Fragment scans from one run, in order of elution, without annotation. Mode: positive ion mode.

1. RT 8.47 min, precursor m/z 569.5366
<peaks>
• 95.015	15%
• 99.063	21%
• 101.042	13%
• 115.057	13%
• 121.077	17%
• 145.100	17%
• 149.019	14%
• 195.030	13%
• 242.932	13%
• 248.890	12%
• 312.314	14%
• 317.244	22%
• 327.227	13%
• 332.303	13%
• 339.154	16%
• 349.315	13%
• 360.328	13%
• 409.263	13%
• 448.735	13%
• 551.515	18%
• 553.539	15%
• 569.538	100%
</peaks>

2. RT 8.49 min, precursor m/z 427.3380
<peaks>
• 90.975	11%
• 90.989	17%
• 107.052	11%
• 116.859	13%
• 135.043	14%
• 149.131	12%
• 158.963	11%
• 160.977	14%
• 184.134	13%
• 185.884	12%
• 191.111	13%
• 221.000	12%
• 275.087	12%
• 307.158	11%
• 324.327	14%
• 327.245	12%
• 331.231	12%
• 367.232	14%
• 374.302	14%
• 425.272	14%
• 425.314	11%
• 427.335	100%
</peaks>

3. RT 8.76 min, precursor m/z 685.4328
<peaks>
• 174.993	10%
• 206.928	7%
• 222.139	9%
• 232.052	8%
• 240.912	9%
• 271.112	8%
• 301.144	8%
• 352.723	8%
• 357.158	8%
• 382.299	8%
• 385.228	16%
• 406.324	9%
• 417.935	9%
• 555.039	9%
• 569.277	8%
• 573.026	9%
• 642.008	8%
• 643.580	8%
• 661.393	10%
• 683.331	11%
• 683.440	11%
• 685.432	100%
</peaks>

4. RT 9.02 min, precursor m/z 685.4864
<peaks>
• 102.074	4%
• 146.109	5%
• 172.125	5%
• 182.141	4%
• 219.035	4%
• 233.233	5%
• 266.932	3%
• 307.258	5%
• 316.226	4%
• 344.041	4%
• 353.310	7%
• 355.285	5%
• 357.324	4%
• 368.209	4%
• 479.076	4%
• 515.119	4%
• 575.379	4%
• 607.391	4%
• 610.098	5%
• 619.581	6%
• 683.490	6%
• 685.487	100%
</peaks>

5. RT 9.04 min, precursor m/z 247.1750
<peaks>
• 105.072	12%
• 107.062	7%
• 112.024	6%
• 113.022	9%
• 120.087	9%
• 123.037	9%
• 123.094	7%
• 124.091	100%
• 125.097	10%
• 132.984	8%
• 133.073	7%
• 136.099	8%
• 148.092	20%
• 149.094	17%
• 165.119	14%
• 174.132	14%
• 189.081	6%
• 200.168	9%
• 205.063	7%
• 207.121	9%
• 230.143	6%
• 231.103	6%
</peaks>

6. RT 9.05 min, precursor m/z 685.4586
<peaks>
• 153.004	3%
• 202.919	3%
• 222.081	3%
• 227.143	3%
• 302.051	3%
• 313.216	3%
• 321.250	3%
• 329.257	5%
• 351.266	3%
• 353.303	3%
• 354.299	4%
• 373.252	3%
• 377.267	3%
• 387.264	3%
• 406.338	3%
• 497.315	3%
• 510.223	3%
• 609.406	3%
• 641.551	3%
• 646.596	3%
• 683.484	4%
• 685.456	100%
</peaks>

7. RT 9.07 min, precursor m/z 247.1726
<peaks>
• 85.946	7%
• 103.059	10%
• 107.066	7%
• 107.117	8%
• 124.089	100%
• 125.089	16%
• 136.095	9%
• 147.095	9%
• 148.090	28%
• 148.114	12%
• 149.095	14%
• 154.079	9%
• 165.118	9%
• 185.141	10%
• 187.066	7%
• 189.114	8%
• 190.108	8%
• 201.114	7%
• 202.215	7%
• 204.031	9%
• 204.122	6%
• 221.164	10%
</peaks>

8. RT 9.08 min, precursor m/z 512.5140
<peaks>
• 88.077	12%
• 102.096	14%
• 131.038	9%
• 172.134	8%
• 184.919	8%
• 185.000	9%
• 190.127	8%
• 212.265	8%
• 228.232	13%
• 256.269	97%
• 257.273	23%
• 272.763	8%
• 274.279	22%
• 283.271	78%
• 284.272	17%
• 284.325	14%
• 285.806	9%
• 293.138	8%
• 311.301	17%
• 315.199	11%
• 510.392	9%
• 512.516	100%
</peaks>

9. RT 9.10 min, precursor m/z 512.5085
<peaks>
• 95.085	7%
• 99.111	12%
• 136.110	7%
• 194.093	8%
• 213.011	8%
• 228.235	23%
• 233.091	9%
• 256.266	100%
• 257.272	28%
• 258.271	9%
• 283.269	92%
• 283.335	8%
• 284.269	10%
• 285.280	8%
• 311.299	10%
• 335.052	7%
• 354.245	8%
• 369.278	7%
• 469.380	7%
• 475.316	9%
• 510.345	10%
• 512.508	59%
</peaks>

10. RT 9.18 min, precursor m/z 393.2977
<peaks>
• 97.064	14%
• 121.032	12%
• 135.122	11%
• 146.038	15%
• 149.023	82%
• 167.041	12%
• 189.159	17%
• 195.100	13%
• 201.087	12%
• 203.130	13%
• 243.041	12%
• 259.139	11%
• 284.168	11%
• 350.245	13%
• 351.172	14%
• 369.285	13%
• 373.341	13%
• 377.293	11%
• 379.180	11%
• 391.208	18%
• 391.259	25%
• 393.295	100%
</peaks>

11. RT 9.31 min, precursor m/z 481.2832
<peaks>
• 113.094	11%
• 153.051	11%
• 165.020	8%
• 200.915	9%
• 202.087	8%
• 220.950	8%
• 240.924	10%
• 248.123	9%
• 251.857	9%
• 267.211	9%
• 267.306	9%
• 285.185	11%
• 288.160	11%
• 296.340	10%
• 300.871	9%
• 315.323	9%
• 316.192	10%
• 336.258	10%
• 343.228	8%
• 346.875	9%
• 479.311	9%
• 481.282	100%
</peaks>

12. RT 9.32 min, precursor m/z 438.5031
<peaks>
• 83.046	6%
• 144.053	6%
• 149.022	13%
• 155.825	8%
• 164.928	6%
• 184.892	8%
• 189.126	8%
• 207.105	6%
• 233.110	6%
• 242.289	8%
• 245.867	6%
• 262.878	6%
• 279.237	7%
• 303.169	6%
• 314.237	8%
• 326.771	6%
• 331.354	6%
• 365.175	6%
• 397.180	7%
• 401.223	7%
• 436.321	12%
• 438.501	100%
</peaks>

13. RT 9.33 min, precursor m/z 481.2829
<peaks>
• 45.016	8%
• 121.102	10%
• 123.114	7%
• 149.061	7%
• 179.106	7%
• 179.128	9%
• 187.144	7%
• 219.110	9%
• 223.136	8%
• 246.076	8%
• 250.143	8%
• 250.225	9%
• 257.006	9%
• 259.133	8%
• 284.826	9%
• 299.198	7%
• 340.191	7%
• 342.855	8%
• 349.182	10%
• 371.255	9%
• 440.302	8%
• 481.284	100%
</peaks>

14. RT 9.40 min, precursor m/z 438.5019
<peaks>
• 165.053	7%
• 173.076	7%
• 185.894	8%
• 197.084	9%
• 214.252	13%
• 222.139	7%
• 224.126	8%
• 242.290	13%
• 254.152	8%
• 260.969	7%
• 277.135	7%
• 301.148	7%
• 301.205	8%
• 328.231	7%
• 345.063	8%
• 352.240	8%
• 395.161	9%
• 399.200	7%
• 408.129	10%
• 413.241	9%
• 435.314	8%
• 438.503	100%
</peaks>

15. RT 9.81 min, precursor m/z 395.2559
<peaks>
• 103.023	12%
• 106.070	14%
• 113.152	14%
• 133.093	13%
• 134.102	100%
• 135.105	12%
• 139.106	14%
• 156.177	12%
• 157.068	14%
• 158.971	14%
• 182.165	23%
• 186.109	14%
• 192.096	13%
• 225.975	12%
• 229.214	12%
• 283.752	13%
• 285.133	13%
• 290.147	13%
• 323.280	23%
• 324.277	17%
• 379.331	45%
• 380.339	20%
</peaks>

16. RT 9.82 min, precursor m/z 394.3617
<peaks>
• 106.068	1%
• 134.102	17%
• 135.104	2%
• 142.996	1%
• 192.903	1%
• 282.234	1%
• 320.845	1%
• 322.266	2%
• 323.270	4%
• 323.321	1%
• 324.276	1%
• 325.285	1%
• 356.267	1%
• 379.334	1%
• 394.362	100%
</peaks>

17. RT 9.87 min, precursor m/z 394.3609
<peaks>
• 107.071	1%
• 124.133	1%
• 128.031	1%
• 134.101	21%
• 135.104	2%
• 136.068	1%
• 149.031	1%
• 160.872	1%
• 162.071	1%
• 206.125	1%
• 206.992	1%
• 281.220	1%
• 284.313	1%
• 291.131	1%
• 305.235	1%
• 322.263	2%
• 323.272	5%
• 324.273	2%
• 337.284	1%
• 349.239	1%
• 355.263	1%
• 394.361	100%
</peaks>

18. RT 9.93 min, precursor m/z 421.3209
<peaks>
• 107.977	13%
• 108.041	17%
• 109.054	11%
• 136.094	13%
• 171.140	11%
• 184.896	10%
• 191.155	13%
• 207.102	11%
• 221.006	11%
• 221.059	39%
• 244.849	11%
• 253.124	11%
• 256.141	15%
• 267.154	11%
• 277.127	11%
• 309.195	17%
• 338.249	11%
• 364.126	11%
• 365.258	34%
• 366.256	19%
• 419.296	19%
• 421.322	100%
</peaks>

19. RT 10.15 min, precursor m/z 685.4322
<peaks>
• 102.062	10%
• 162.161	11%
• 173.094	11%
• 186.128	12%
• 190.902	11%
• 196.972	12%
• 199.093	10%
• 207.159	13%
• 252.876	12%
• 290.998	12%
• 291.194	12%
• 380.008	10%
• 380.989	13%
• 493.324	14%
• 515.125	10%
• 525.545	10%
• 593.490	11%
• 641.930	9%
• 683.330	12%
• 683.427	23%
• 683.553	10%
• 685.432	100%
</peaks>

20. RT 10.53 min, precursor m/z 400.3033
<peaks>
• 141.072	4%
• 172.111	4%
• 173.862	4%
• 174.019	4%
• 190.873	5%
• 194.977	4%
• 209.063	4%
• 227.067	4%
• 231.125	4%
• 233.039	7%
• 256.026	4%
• 285.140	4%
• 288.199	4%
• 296.248	4%
• 355.002	4%
• 355.149	4%
• 356.209	5%
• 357.122	4%
• 381.149	4%
• 385.279	4%
• 398.280	4%
• 400.304	100%
</peaks>

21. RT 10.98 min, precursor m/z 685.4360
<peaks>
• 80.953	7%
• 87.043	9%
• 90.970	6%
• 124.080	6%
• 158.966	8%
• 211.034	10%
• 221.009	6%
• 242.995	8%
• 280.964	6%
• 327.184	6%
• 351.235	7%
• 359.227	6%
• 387.204	6%
• 423.104	6%
• 436.103	6%
• 451.092	6%
• 453.163	6%
• 538.352	6%
• 554.386	6%
• 670.438	7%
• 683.413	10%
• 685.432	100%
</peaks>

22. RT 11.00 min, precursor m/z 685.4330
<peaks>
• 158.962	11%
• 174.809	13%
• 184.983	10%
• 216.929	9%
• 246.144	9%
• 298.950	12%
• 312.930	10%
• 315.987	10%
• 341.976	9%
• 349.171	12%
• 355.244	13%
• 361.182	10%
• 365.167	10%
• 373.234	11%
• 459.073	10%
• 471.077	11%
• 547.277	12%
• 553.321	9%
• 565.385	10%
• 683.396	9%
• 683.447	19%
• 685.433	100%
</peaks>

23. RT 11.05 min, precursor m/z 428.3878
<peaks>
• 52.014	4%
• 90.987	4%
• 103.073	4%
• 107.086	4%
• 137.056	4%
• 146.093	5%
• 158.962	4%
• 165.079	4%
• 209.124	5%
• 211.190	4%
• 213.775	4%
• 233.067	4%
• 241.043	4%
• 269.093	4%
• 307.089	4%
• 325.202	4%
• 370.306	4%
• 387.091	4%
• 412.352	6%
• 413.181	4%
• 413.363	7%
• 428.390	100%
</peaks>

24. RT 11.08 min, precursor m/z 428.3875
<peaks>
• 100.907	6%
• 123.079	7%
• 158.965	15%
• 172.060	6%
• 184.985	6%
• 190.896	10%
• 203.108	7%
• 232.140	6%
• 233.075	7%
• 244.071	6%
• 255.050	6%
• 259.130	6%
• 273.142	7%
• 288.081	8%
• 293.215	6%
• 305.989	8%
• 324.146	6%
• 339.114	6%
• 343.216	6%
• 345.229	7%
• 426.365	7%
• 428.388	100%
</peaks>

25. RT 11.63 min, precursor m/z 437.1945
<peaks>
• 113.042	8%
• 151.068	13%
• 168.040	9%
• 176.041	9%
• 199.080	9%
• 203.054	9%
• 203.108	9%
• 222.104	8%
• 231.099	9%
• 236.244	9%
• 267.108	10%
• 271.047	11%
• 271.158	9%
• 303.116	9%
• 305.017	10%
• 325.232	10%
• 327.230	11%
• 351.251	9%
• 356.014	8%
• 373.229	12%
• 435.329	11%
• 437.193	100%
</peaks>

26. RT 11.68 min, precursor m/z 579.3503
<peaks>
• 132.991	10%
• 178.912	11%
• 213.012	11%
• 214.078	14%
• 251.920	10%
• 279.118	10%
• 288.134	11%
• 307.114	12%
• 327.227	10%
• 340.203	13%
• 341.245	10%
• 342.190	10%
• 343.224	15%
• 353.202	11%
• 355.024	10%
• 374.233	14%
• 403.050	10%
• 412.233	11%
• 443.157	10%
• 445.155	9%
• 576.417	13%
• 579.351	100%
</peaks>

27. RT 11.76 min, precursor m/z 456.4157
<peaks>
• 88.995	10%
• 122.113	14%
• 148.969	12%
• 148.986	10%
• 177.101	12%
• 221.004	9%
• 231.099	10%
• 234.152	11%
• 239.048	14%
• 254.041	10%
• 261.105	12%
• 283.253	10%
• 321.184	10%
• 328.985	11%
• 340.155	12%
• 341.109	10%
• 364.180	12%
• 366.045	10%
• 387.266	11%
• 394.889	10%
• 422.327	12%
• 456.420	100%
</peaks>

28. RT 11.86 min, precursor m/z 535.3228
<peaks>
• 90.979	12%
• 163.001	12%
• 164.000	20%
• 198.975	11%
• 233.000	20%
• 239.044	23%
• 267.269	11%
• 270.013	11%
• 284.819	13%
• 288.913	12%
• 301.208	16%
• 323.187	11%
• 335.230	12%
• 355.268	12%
• 401.131	12%
• 409.172	11%
• 410.186	11%
• 429.156	12%
• 451.476	12%
• 469.270	12%
• 470.472	13%
• 535.321	100%
</peaks>

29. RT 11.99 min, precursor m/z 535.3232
<peaks>
• 96.921	13%
• 105.071	22%
• 162.995	19%
• 163.153	13%
• 183.060	12%
• 226.071	20%
• 231.020	13%
• 255.053	22%
• 281.127	12%
• 301.213	16%
• 318.147	11%
• 329.043	12%
• 331.192	11%
• 333.108	12%
• 353.176	12%
• 392.042	11%
• 398.163	12%
• 405.023	13%
• 447.187	12%
• 456.071	13%
• 490.328	13%
• 535.325	100%
</peaks>

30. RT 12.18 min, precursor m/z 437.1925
<peaks>
• 135.004	12%
• 159.140	10%
• 161.133	10%
• 167.061	10%
• 184.884	11%
• 193.080	12%
• 214.251	10%
• 254.091	10%
• 255.065	13%
• 269.164	9%
• 271.314	10%
• 273.151	9%
• 299.045	11%
• 299.130	10%
• 303.126	9%
• 325.212	15%
• 327.225	16%
• 371.222	10%
• 375.356	10%
• 393.234	10%
• 435.330	10%
• 437.191	100%
</peaks>

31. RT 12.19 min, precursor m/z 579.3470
<peaks>
• 90.975	12%
• 118.900	9%
• 146.908	9%
• 227.084	9%
• 235.010	10%
• 246.184	10%
• 248.990	11%
• 323.040	10%
• 327.216	10%
• 329.211	9%
• 340.183	10%
• 341.207	10%
• 343.226	10%
• 344.232	10%
• 365.132	13%
• 392.057	11%
• 443.181	12%
• 443.234	10%
• 511.216	9%
• 576.413	10%
• 577.129	11%
• 579.344	100%
</peaks>

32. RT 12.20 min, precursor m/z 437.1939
<peaks>
• 107.085	10%
• 118.981	12%
• 132.991	11%
• 139.009	9%
• 170.999	10%
• 189.009	10%
• 198.999	17%
• 207.016	11%
• 208.033	10%
• 232.088	11%
• 241.046	10%
• 247.040	11%
• 268.294	9%
• 299.118	10%
• 311.807	11%
• 325.205	17%
• 353.209	9%
• 368.201	11%
• 393.225	11%
• 395.284	10%
• 435.327	16%
• 437.191	100%
</peaks>

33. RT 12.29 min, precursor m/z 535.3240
<peaks>
• 164.954	8%
• 177.090	8%
• 183.057	8%
• 183.965	7%
• 185.026	7%
• 199.054	7%
• 220.058	9%
• 221.002	7%
• 255.059	9%
• 267.059	7%
• 298.916	8%
• 299.206	8%
• 301.123	8%
• 301.208	10%
• 315.157	9%
• 328.098	7%
• 355.267	7%
• 399.179	9%
• 409.183	7%
• 439.285	7%
• 532.497	7%
• 535.324	100%
</peaks>

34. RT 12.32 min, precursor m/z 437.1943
<peaks>
• 135.011	11%
• 138.131	12%
• 158.962	13%
• 162.993	9%
• 189.014	11%
• 211.986	11%
• 234.968	10%
• 255.051	13%
• 267.104	10%
• 287.166	12%
• 289.042	11%
• 289.106	9%
• 300.123	9%
• 301.233	12%
• 303.115	12%
• 309.120	11%
• 327.225	28%
• 339.297	13%
• 354.215	9%
• 435.215	10%
• 435.322	13%
• 437.191	100%
</peaks>

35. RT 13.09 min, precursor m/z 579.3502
<peaks>
• 144.089	11%
• 153.881	12%
• 190.905	10%
• 204.058	11%
• 214.118	11%
• 219.065	10%
• 230.948	13%
• 239.050	15%
• 258.142	11%
• 273.178	12%
• 288.153	11%
• 327.220	11%
• 327.278	15%
• 343.225	14%
• 373.232	17%
• 412.296	11%
• 441.212	12%
• 442.214	11%
• 445.276	11%
• 533.331	10%
• 577.293	12%
• 579.348	100%
</peaks>

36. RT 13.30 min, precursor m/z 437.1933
<peaks>
• 132.080	10%
• 149.022	9%
• 156.044	9%
• 158.965	13%
• 167.023	9%
• 169.056	9%
• 174.990	10%
• 213.090	11%
• 232.983	10%
• 255.059	20%
• 255.812	10%
• 270.066	11%
• 277.824	11%
• 284.165	10%
• 295.158	12%
• 299.119	10%
• 325.206	10%
• 327.223	14%
• 345.148	12%
• 363.164	10%
• 418.293	11%
• 437.195	100%
</peaks>

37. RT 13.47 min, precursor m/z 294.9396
<peaks>
• 108.053	11%
• 115.963	100%
• 117.958	39%
• 118.955	10%
• 119.960	11%
• 126.059	10%
• 133.973	18%
• 135.115	10%
• 135.969	17%
• 140.002	10%
• 143.960	10%
• 147.957	11%
• 149.132	11%
• 156.842	9%
• 158.968	22%
• 160.105	9%
• 160.967	9%
• 172.089	11%
• 213.119	10%
• 213.947	11%
• 249.967	11%
• 293.147	10%
</peaks>

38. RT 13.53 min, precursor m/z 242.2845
<peaks>
• 97.951	7%
• 100.111	35%
• 101.110	9%
• 115.964	11%
• 133.078	7%
• 142.160	100%
• 143.167	9%
• 147.113	8%
• 163.079	9%
• 167.064	10%
• 184.207	9%
• 185.118	8%
• 185.239	7%
• 186.196	9%
• 186.217	23%
• 186.239	8%
• 187.226	10%
• 192.873	9%
• 198.225	13%
• 202.870	8%
• 210.875	8%
• 242.282	59%
</peaks>

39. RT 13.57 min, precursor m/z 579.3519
<peaks>
• 106.078	13%
• 139.034	7%
• 145.097	7%
• 146.923	9%
• 174.084	7%
• 198.855	7%
• 218.989	8%
• 247.062	8%
• 258.985	9%
• 273.075	8%
• 277.214	7%
• 316.160	8%
• 327.231	16%
• 328.234	16%
• 373.057	7%
• 413.112	7%
• 442.122	9%
• 443.235	8%
• 468.043	8%
• 493.254	7%
• 558.363	7%
• 579.349	100%
</peaks>

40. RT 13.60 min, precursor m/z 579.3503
<peaks>
• 172.060	8%
• 184.075	8%
• 226.065	9%
• 241.050	8%
• 269.077	9%
• 287.193	9%
• 306.049	8%
• 309.239	11%
• 327.222	12%
• 328.235	13%
• 355.016	9%
• 359.028	9%
• 373.229	15%
• 378.901	10%
• 389.159	8%
• 438.685	8%
• 443.139	8%
• 444.152	9%
• 491.200	10%
• 493.249	13%
• 532.171	9%
• 579.352	100%
</peaks>

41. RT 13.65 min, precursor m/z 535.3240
<peaks>
• 150.997	11%
• 158.967	11%
• 184.895	12%
• 195.067	11%
• 225.095	10%
• 243.088	11%
• 283.098	10%
• 300.958	13%
• 301.214	18%
• 330.249	10%
• 332.152	12%
• 340.955	9%
• 353.172	11%
• 363.180	10%
• 443.822	11%
• 445.227	10%
• 468.316	11%
• 489.356	11%
• 504.342	13%
• 532.382	10%
• 533.278	10%
• 535.323	100%
</peaks>

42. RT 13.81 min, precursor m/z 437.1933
<peaks>
• 119.083	11%
• 149.027	8%
• 158.968	8%
• 173.013	10%
• 183.062	8%
• 191.108	9%
• 209.061	8%
• 231.089	9%
• 233.000	11%
• 236.051	8%
• 265.138	11%
• 299.094	8%
• 301.054	9%
• 303.123	20%
• 321.192	11%
• 325.220	8%
• 327.968	9%
• 393.093	10%
• 417.272	9%
• 435.323	9%
• 435.381	10%
• 437.193	100%
</peaks>

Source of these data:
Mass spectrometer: maXis
Method: C18 reversed phase, positive mode, maXis Impact
Run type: blank
Study: Metabolome vs Metagenome Project
